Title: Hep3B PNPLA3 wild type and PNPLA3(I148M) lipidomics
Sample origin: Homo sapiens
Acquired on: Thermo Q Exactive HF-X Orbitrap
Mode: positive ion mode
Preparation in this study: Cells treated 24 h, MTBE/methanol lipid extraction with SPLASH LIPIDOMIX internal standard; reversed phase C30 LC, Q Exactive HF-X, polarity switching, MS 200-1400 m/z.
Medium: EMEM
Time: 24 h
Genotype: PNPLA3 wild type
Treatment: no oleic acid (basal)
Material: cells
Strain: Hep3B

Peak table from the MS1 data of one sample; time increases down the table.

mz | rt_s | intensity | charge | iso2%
702.5368 | 643 | 1.3e6 | - | -
302.7892 | 643 | 1.1e6 | - | -
1409.1036 | 644 | 6.0e6 | 1 | 35
820.5858 | 644 | 5.0e6 | - | -
908.6153 | 644 | 3.6e6 | 1 | -
776.5813 | 644 | 3.5e6 | 1 | -
1588.1287 | 644 | 2.3e6 | 1 | 58
201.6382 | 644 | 2.1e6 | - | -
806.1438 | 644 | 1.8e6 | - | -
1576.1289 | 644 | 1.7e6 | - | -
201.8943 | 644 | 1.3e6 | - | -
844.5254 | 645 | 5.4e6 | 1 | -
665.6549 | 645 | 4.1e6 | - | -
850.6045 | 645 | 2.2e6 | 1 | -
1534.0847 | 645 | 1.4e6 | - | -
201.8896 | 645 | 9.7e5 | - | -
1638.1460 | 646 | 4.9e6 | 1 | 55
741.6540 | 646 | 1.8e6 | - | -
274.2738 | 646 | 1.7e6 | - | -
745.6561 | 646 | 1.2e6 | - | -
1525.1080 | 646 | 8.8e5 | - | -
712.0563 | 647 | 3.4e6 | - | -
1462.0831 | 647 | 2.7e6 | 1 | -
1436.0653 | 647 | 1.7e6 | 1 | -
1450.0832 | 647 | 1.6e6 | - | -
798.5285 | 647 | 1.0e6 | - | -
739.6112 | 647 | 1.0e6 | - | -
737.6391 | 647 | 3.6e6 | - | -
858.5989 | 648 | 4.2e6 | - | -
1487.0811 | 648 | 1.6e6 | - | -
713.0721 | 648 | 1.4e6 | - | -
1474.0686 | 648 | 1.3e6 | - | -
1444.1775 | 648 | 1.1e6 | 1 | -
744.4952 | 649 | 5.7e6 | - | -
712.5455 | 649 | 1.8e6 | - | -
760.6284 | 650 | 3.4e6 | 1 | -
302.7936 | 650 | 1.2e6 | - | -
1424.0661 | 651 | 2.3e6 | - | -
1570.0834 | 652 | 3.5e6 | 1 | -
745.4985 | 652 | 3.0e6 | - | -
1489.1023 | 652 | 2.8e6 | - | -
859.6024 | 652 | 2.1e6 | - | -
706.8745 | 652 | 1.9e6 | 1 | -
706.1799 | 652 | 1.5e6 | - | -
786.5022 | 653 | 5.7e6 | 1 | -
770.5079 | 653 | 3.4e6 | - | -
722.5521 | 653 | 1.8e6 | - | -
1596.1004 | 654 | 4.0e6 | 1 | 56
878.5738 | 654 | 5.0e6 | 1 | -
1573.0991 | 654 | 1.5e6 | - | -
682.5606 | 655 | 4.8e6 | 1 | -
601.5196 | 655 | 4.2e6 | 1 | -
821.5886 | 655 | 3.6e6 | - | -
714.5057 | 655 | 2.7e6 | 1 | -
732.4326 | 656 | 3.0e6 | - | -
520.5096 | 656 | 2.4e6 | - | -
1878.8329 | 656 | 1.5e6 | - | -
653.5477 | 657 | 1.3e6 | - | -
214.4000 | 658 | 4.3e6 | - | -
627.5337 | 658 | 3.9e6 | 1 | -
664.4907 | 658 | 3.9e6 | - | -
1547.0877 | 659 | 1.8e6 | - | -
1580.0671 | 660 | 7.0e6 | 1 | 57
727.7837 | 660 | 3.7e6 | - | -
739.3988 | 660 | 3.6e6 | - | -
1465.2095 | 660 | 1.7e6 | - | -
904.5897 | 660 | 4.6e6 | 1 | -
302.7893 | 660 | 1.6e6 | - | -
214.4041 | 661 | 4.3e6 | - | -
732.1900 | 661 | 3.6e6 | 2 | -
812.5196 | 661 | 2.2e6 | - | -
732.9361 | 662 | 2.6e6 | - | -
1546.0802 | 662 | 1.9e6 | - | -
911.5654 | 663 | 5.9e6 | 1 | -
678.5437 | 663 | 4.1e6 | - | -
1644.1167 | 663 | 3.1e6 | - | -
1488.0964 | 663 | 3.0e6 | - | -
884.6152 | 665 | 5.7e6 | - | -
782.9639 | 665 | 2.2e6 | - | -
776.2077 | 666 | 5.1e6 | - | -
789.0097 | 666 | 4.6e6 | 1 | -
777.2011 | 666 | 2.3e6 | - | -
302.7909 | 666 | 1.9e6 | - | -
758.5042 | 667 | 3.4e6 | - | -
783.6572 | 668 | 5.5e6 | - | -
885.6196 | 668 | 2.8e6 | - | -
717.5887 | 668 | 2.8e6 | - | -
732.9174 | 668 | 2.8e6 | - | -
752.5233 | 669 | 5.4e6 | 1 | -
882.5958 | 670 | 2.6e6 | - | -
1646.1280 | 670 | 1.9e6 | - | -
1422.0517 | 671 | 7.3e6 | 1 | 33
863.5624 | 672 | 7.0e6 | 1 | -
808.6733 | 672 | 3.9e6 | - | -
830.5680 | 672 | 3.8e6 | 1 | -
862.5589 | 672 | 3.4e6 | - | -
1616.1616 | 672 | 2.5e6 | - | -
1596.1136 | 672 | 2.2e6 | - | -
1619.1055 | 673 | 2.3e6 | - | -
1448.0691 | 674 | 6.3e6 | 1 | 46
732.6737 | 674 | 1.9e6 | - | -
706.5020 | 674 | 1.5e6 | - | -
202.1426 | 674 | 1.4e6 | - | -
651.5346 | 674 | 7.0e6 | - | -
1569.0871 | 674 | 3.6e6 | 1 | -
1645.1245 | 674 | 2.7e6 | - | -
1617.1636 | 674 | 2.6e6 | - | -
1593.1569 | 674 | 2.2e6 | - | -
1568.0782 | 674 | 2.2e6 | - | -
1594.1050 | 674 | 1.8e6 | 1 | -
808.6559 | 675 | 3.1e6 | - | -
1431.0236 | 675 | 2.5e6 | - | -
1552.0581 | 675 | 2.3e6 | 1 | -
605.5412 | 675 | 1.9e6 | - | -
1576.0536 | 677 | 6.8e6 | 1 | 48
842.5698 | 677 | 3.7e6 | 1 | -
652.5384 | 677 | 3.1e6 | - | -
524.5036 | 677 | 2.5e6 | - | -
821.5872 | 677 | 2.4e6 | - | -
738.5054 | 677 | 1.5e6 | - | -
734.6644 | 678 | 1.6e6 | - | -
746.4462 | 678 | 1.6e6 | - | -
1554.0664 | 678 | 1.3e6 | - | -
1475.0825 | 679 | 4.9e6 | 1 | -
1574.1153 | 679 | 2.8e6 | 1 | -
1432.0339 | 679 | 1.8e6 | - | -
1568.1599 | 680 | 3.6e6 | - | -
506.4932 | 680 | 2.4e6 | - | -
1529.0593 | 680 | 2.2e6 | - | -
1460.0582 | 680 | 1.3e6 | - | -
759.4910 | 680 | 3.9e6 | - | -
1602.0735 | 680 | 2.3e6 | 1 | -
788.5167 | 680 | 2.2e6 | - | -
758.9664 | 680 | 1.6e6 | - | -
758.1870 | 681 | 2.0e6 | - | -
1627.0796 | 682 | 6.4e6 | 1 | 50
551.5034 | 682 | 4.7e6 | 1 | -
759.6535 | 682 | 3.6e6 | - | -
1535.0812 | 682 | 2.7e6 | - | -
766.4555 | 683 | 3.4e6 | - | -
1621.1151 | 683 | 1.2e6 | - | -
757.5565 | 683 | 1.2e6 | - | -
1791.1480 | 684 | 6.1e6 | 1 | 79
1619.1085 | 684 | 2.9e6 | - | -
772.7790 | 684 | 1.5e6 | - | -
1650.0860 | 684 | 1.3e6 | - | -
339.2892 | 684 | 1.2e6 | - | -
758.5044 | 685 | 6.3e6 | - | -
1519.1404 | 685 | 3.1e6 | - | -
758.4652 | 685 | 2.8e6 | - | -
1671.1402 | 685 | 2.7e6 | - | -
341.3047 | 685 | 1.8e6 | - | -
1774.1228 | 685 | 1.7e6 | - | -
778.5375 | 686 | 5.5e6 | 1 | -
909.5454 | 686 | 4.3e6 | 1 | -
749.5331 | 687 | 4.1e6 | 1 | -
1679.1103 | 687 | 1.4e6 | 1 | -
1593.1671 | 687 | 1.4e6 | - | -
760.3722 | 687 | 1.3e6 | - | -
1536.0915 | 687 | 1.3e6 | - | -
1672.1443 | 687 | 2.2e6 | 1 | -
1550.1154 | 688 | 7.1e6 | 1 | 62
1558.0833 | 688 | 2.4e6 | 1 | 56
802.6068 | 688 | 1.7e6 | - | -
850.5592 | 689 | 3.8e6 | 1 | -
1255.7883 | 689 | 1.3e6 | - | -
1508.0734 | 690 | 2.6e6 | - | -
913.5799 | 690 | 2.5e6 | 1 | -
652.5382 | 690 | 1.6e6 | - | -
784.1874 | 690 | 1.0e6 | - | -
784.4997 | 691 | 3.9e6 | - | -
1448.0637 | 691 | 2.0e6 | - | -
1576.1285 | 691 | 2.0e6 | 1 | -
706.5020 | 691 | 9.9e5 | - | -
656.5249 | 691 | 9.7e5 | - | -
814.5382 | 691 | 9.0e5 | - | -
790.5761 | 692 | 2.7e6 | - | -
796.5242 | 692 | 2.0e6 | - | -
752.4998 | 693 | 3.6e6 | - | -
764.7119 | 693 | 3.4e6 | - | -
791.0449 | 693 | 2.5e6 | - | -
778.2020 | 693 | 2.5e6 | - | -
753.4913 | 693 | 1.7e6 | - | -
792.0605 | 693 | 1.2e6 | - | -
1447.0300 | 693 | 8.7e5 | - | -
1474.0847 | 694 | 5.7e6 | 1 | 46
1432.0392 | 694 | 2.9e6 | 1 | 34
765.7272 | 694 | 1.9e6 | - | -
779.1925 | 694 | 1.5e6 | - | -
738.3814 | 694 | 1.3e6 | - | -
605.5408 | 694 | 1.0e6 | - | -
726.7963 | 694 | 9.3e5 | - | -
282.2788 | 694 | 8.8e5 | - | -
540.4471 | 694 | 8.1e5 | - | -
710.9502 | 694 | 7.4e5 | - | -
817.5532 | 694 | 6.9e5 | - | -
1501.1022 | 694 | 6.9e6 | 1 | 18
723.5102 | 694 | 4.9e6 | 1 | 20
784.6696 | 694 | 3.3e6 | - | -
738.5051 | 694 | 3.1e6 | 1 | -
1509.0806 | 694 | 2.1e6 | 1 | -
1449.0700 | 694 | 1.9e6 | 1 | -
1522.0862 | 694 | 1.0e6 | 1 | -
607.3912 | 694 | 9.6e5 | - | -
1538.1075 | 694 | 9.2e5 | - | -
910.6310 | 695 | 1.3e6 | - | -
703.6253 | 695 | 1.3e6 | - | -
685.4356 | 695 | 8.1e5 | - | -
1527.1185 | 696 | 3.4e6 | - | -
834.5282 | 696 | 2.9e6 | 1 | -
1458.0529 | 696 | 2.7e6 | 1 | 53
1529.0543 | 696 | 1.2e6 | - | -
584.4727 | 696 | 9.5e5 | - | -
816.5897 | 697 | 2.4e6 | 1 | -
1571.1046 | 697 | 1.7e6 | - | -
564.5347 | 697 | 8.9e5 | - | -
846.5998 | 698 | 6.8e6 | 1 | 21
1624.0758 | 698 | 1.2e6 | 1 | -
749.5763 | 698 | 7.8e5 | - | -
1554.0694 | 699 | 3.6e6 | 1 | 70
1484.0652 | 699 | 3.5e6 | 1 | 56
765.5247 | 699 | 2.2e6 | - | -
1579.0739 | 699 | 1.2e6 | 1 | 97
665.5969 | 699 | 1.1e6 | - | -
736.6609 | 699 | 1.0e6 | - | -
748.4891 | 699 | 8.9e5 | - | -
1462.0812 | 700 | 1.7e6 | 1 | -
828.6234 | 700 | 9.2e5 | - | -
1546.0942 | 700 | 8.7e5 | - | -
683.6086 | 700 | 8.5e5 | - | -
1533.1040 | 701 | 1.4e6 | - | -
1570.0984 | 701 | 1.2e6 | - | -
1650.0907 | 701 | 9.1e5 | - | -
274.2738 | 701 | 8.6e5 | - | -
496.4200 | 701 | 7.4e5 | - | -
1596.1176 | 702 | 1.4e6 | 1 | -
760.6139 | 702 | 9.7e5 | - | -
302.7893 | 702 | 8.9e5 | - | -
728.5222 | 702 | 3.9e6 | 1 | -
714.9349 | 702 | 1.2e6 | - | -
770.5085 | 702 | 1.1e6 | - | -
644.4935 | 702 | 9.0e5 | - | -
653.5495 | 703 | 2.9e6 | 1 | -
1478.1139 | 703 | 2.0e6 | 1 | 58
776.5484 | 703 | 1.9e6 | - | -
1529.1330 | 703 | 1.2e6 | - | -
600.4678 | 703 | 1.1e6 | - | -
860.5411 | 703 | 1.1e6 | - | -
1495.1432 | 704 | 2.1e6 | 1 | -
791.5709 | 704 | 1.9e6 | - | -
690.5423 | 704 | 1.8e6 | 1 | -
760.7079 | 704 | 1.4e6 | - | -
864.5682 | 704 | 1.2e6 | - | -
752.5686 | 704 | 9.7e5 | - | -
556.4416 | 704 | 8.3e5 | - | -
540.4469 | 704 | 6.4e5 | - | -
880.5900 | 705 | 4.3e6 | - | -
1511.1759 | 705 | 3.9e6 | 1 | 46
1473.1578 | 705 | 3.4e6 | 1 | 36
1505.1328 | 705 | 2.8e6 | - | -
1485.1611 | 705 | 2.4e6 | - | -
856.5830 | 705 | 1.0e6 | - | -
615.5341 | 706 | 2.4e6 | 1 | -
1466.1116 | 706 | 1.0e6 | 1 | -
797.6514 | 706 | 8.6e5 | - | -
1506.2222 | 707 | 5.3e6 | 1 | 43
892.5884 | 707 | 2.5e6 | 1 | -
637.5203 | 707 | 1.1e6 | - | -
302.7935 | 707 | 9.2e5 | - | -
724.5651 | 707 | 8.2e5 | - | -
1486.1634 | 708 | 1.9e6 | - | -
1565.1370 | 708 | 1.6e6 | - | -
753.2361 | 708 | 1.2e6 | - | -
754.0052 | 708 | 1.0e6 | - | -
753.6750 | 709 | 3.6e6 | - | -
759.6942 | 709 | 3.1e6 | - | -
1533.1559 | 709 | 1.5e6 | - | -
1506.1313 | 709 | 1.2e6 | - | -
1591.1605 | 709 | 1.2e6 | - | -
678.5068 | 709 | 1.2e6 | - | -
755.5774 | 709 | 1.2e6 | - | -
910.6314 | 709 | 1.0e6 | - | -
1499.1753 | 709 | 7.1e6 | 1 | 38
1537.1923 | 709 | 6.4e6 | 1 | 48
784.6696 | 709 | 3.8e6 | - | -
751.5996 | 709 | 1.6e6 | - | -
313.2734 | 709 | 1.1e6 | - | -
1530.1468 | 710 | 6.0e6 | 1 | 61
860.6156 | 711 | 6.2e6 | 1 | -
826.5589 | 711 | 3.6e6 | 1 | -
1504.1306 | 711 | 2.9e6 | - | -
886.6297 | 711 | 1.2e6 | - | -
757.5565 | 711 | 9.3e5 | - | -
1568.1619 | 712 | 3.7e6 | 1 | 48
1492.1296 | 712 | 3.2e6 | 1 | 55
1554.1465 | 712 | 2.5e6 | 1 | -
1561.1924 | 712 | 2.4e6 | 1 | -
1592.1608 | 712 | 2.0e6 | 1 | -
881.5935 | 712 | 1.9e6 | - | -
863.5630 | 712 | 1.8e6 | - | -
1595.1791 | 712 | 1.7e6 | - | -
1581.1659 | 712 | 1.4e6 | - | -
1052.7087 | 713 | 3.3e6 | 1 | -
214.4020 | 713 | 2.2e6 | - | -
1618.1733 | 713 | 1.4e6 | - | -
1564.2135 | 713 | 1.0e6 | - | -
538.5187 | 713 | 9.8e5 | - | -
741.6366 | 714 | 1.0e6 | - | -
1500.0888 | 714 | 9.4e5 | - | -
617.5506 | 714 | 8.4e5 | - | -
1556.1635 | 715 | 3.4e6 | 1 | 52
1594.1737 | 715 | 2.2e6 | - | -
819.6088 | 715 | 1.9e6 | 1 | -
570.5470 | 715 | 1.8e6 | - | -
1528.1261 | 715 | 1.3e6 | - | -
852.5718 | 715 | 1.2e6 | - | -
862.6225 | 715 | 1.2e6 | - | -
1620.1902 | 715 | 8.3e5 | - | -
1519.1465 | 715 | 3.1e6 | - | -
339.2891 | 715 | 2.5e6 | - | -
1521.1551 | 715 | 1.6e6 | - | -
868.5872 | 715 | 1.2e6 | - | -
1525.1941 | 715 | 1.1e6 | - | -
784.6504 | 716 | 4.0e6 | - | -
830.5664 | 716 | 3.2e6 | 1 | -
750.5808 | 716 | 1.9e6 | - | -
743.6034 | 716 | 1.4e6 | - | -
817.3864 | 716 | 9.8e5 | - | -
818.6052 | 717 | 3.1e6 | - | -
1551.1184 | 717 | 2.7e6 | 1 | 80
1488.0983 | 717 | 2.6e6 | 1 | 46
740.6439 | 717 | 2.4e6 | - | -
752.5689 | 717 | 2.3e6 | - | -
681.4831 | 717 | 1.2e6 | - | -
894.6066 | 717 | 1.2e6 | - | -
1583.1757 | 717 | 1.2e6 | - | -
766.3461 | 717 | 1.1e6 | - | -
803.8972 | 717 | 9.6e5 | - | -
367.3205 | 717 | 9.6e5 | - | -
807.6370 | 717 | 7.3e5 | - | -
601.5187 | 718 | 4.5e6 | - | -
341.3049 | 718 | 1.4e6 | - | -
811.6491 | 718 | 1.0e6 | - | -
1512.0964 | 719 | 3.2e6 | 1 | 106
563.5031 | 719 | 2.6e6 | - | -
1576.1295 | 719 | 2.2e6 | 1 | -
765.5238 | 719 | 9.7e5 | - | -
1508.0677 | 720 | 2.3e6 | 1 | 95
1520.1498 | 720 | 1.9e6 | - | -
1574.1177 | 720 | 1.3e6 | 1 | -
889.5792 | 721 | 6.5e6 | 1 | 13
818.5677 | 721 | 5.7e6 | 1 | -
1550.1139 | 721 | 2.7e6 | - | -
1538.1093 | 721 | 2.1e6 | 1 | -
1655.1082 | 721 | 1.4e6 | 1 | 90
1582.1742 | 721 | 1.1e6 | - | -
911.5619 | 721 | 1.1e6 | - | -
703.5414 | 721 | 8.2e5 | - | -
778.5974 | 721 | 7.8e5 | - | -
202.6467 | 721 | 5.6e5 | - | -
1532.0633 | 722 | 3.3e6 | 1 | -
684.2025 | 722 | 1.3e6 | - | -
1524.0966 | 722 | 1.0e6 | 1 | -
1471.0542 | 722 | 9.2e5 | - | -
1473.0721 | 722 | 8.1e5 | - | -
686.2012 | 722 | 5.7e5 | - | -
930.6055 | 722 | 5.4e6 | 1 | 26
626.5219 | 722 | 4.3e6 | - | -
653.5496 | 722 | 4.1e6 | 1 | 21
1515.1174 | 722 | 2.7e6 | - | -
913.5788 | 722 | 2.1e6 | 1 | -
651.5343 | 722 | 1.7e6 | - | -
814.6119 | 722 | 1.2e6 | - | -
1560.0942 | 722 | 1.1e6 | - | -
1558.0774 | 722 | 1.1e6 | - | -
564.5067 | 722 | 1.1e6 | - | -
674.5097 | 722 | 1.0e6 | - | -
772.6490 | 722 | 9.6e5 | - | -
1476.0950 | 722 | 8.3e5 | 1 | -
726.5027 | 722 | 7.6e5 | - | -
777.6014 | 722 | 6.3e5 | - | -
1496.0662 | 723 | 1.2e6 | 1 | -
823.5418 | 723 | 6.3e5 | - | -
627.5342 | 724 | 5.6e6 | 1 | -
716.5569 | 724 | 2.4e6 | - | -
1536.0945 | 724 | 2.1e6 | 1 | -
823.5550 | 724 | 5.9e5 | - | -
792.5900 | 725 | 6.1e6 | 1 | -
692.5582 | 725 | 4.1e6 | 1 | -
1561.1041 | 725 | 9.3e5 | 1 | -
589.5187 | 726 | 3.9e6 | 1 | -
790.5366 | 726 | 2.5e6 | 1 | -
512.4155 | 726 | 1.0e6 | - | -
1523.0851 | 726 | 8.9e5 | - | -
714.6589 | 727 | 1.5e6 | - | -
584.4728 | 727 | 1.0e6 | - | -
1502.1105 | 727 | 8.1e5 | 1 | -
700.5279 | 727 | 7.5e5 | - | -
703.6550 | 727 | 5.6e5 | - | -
752.5212 | 728 | 1.2e6 | - | -
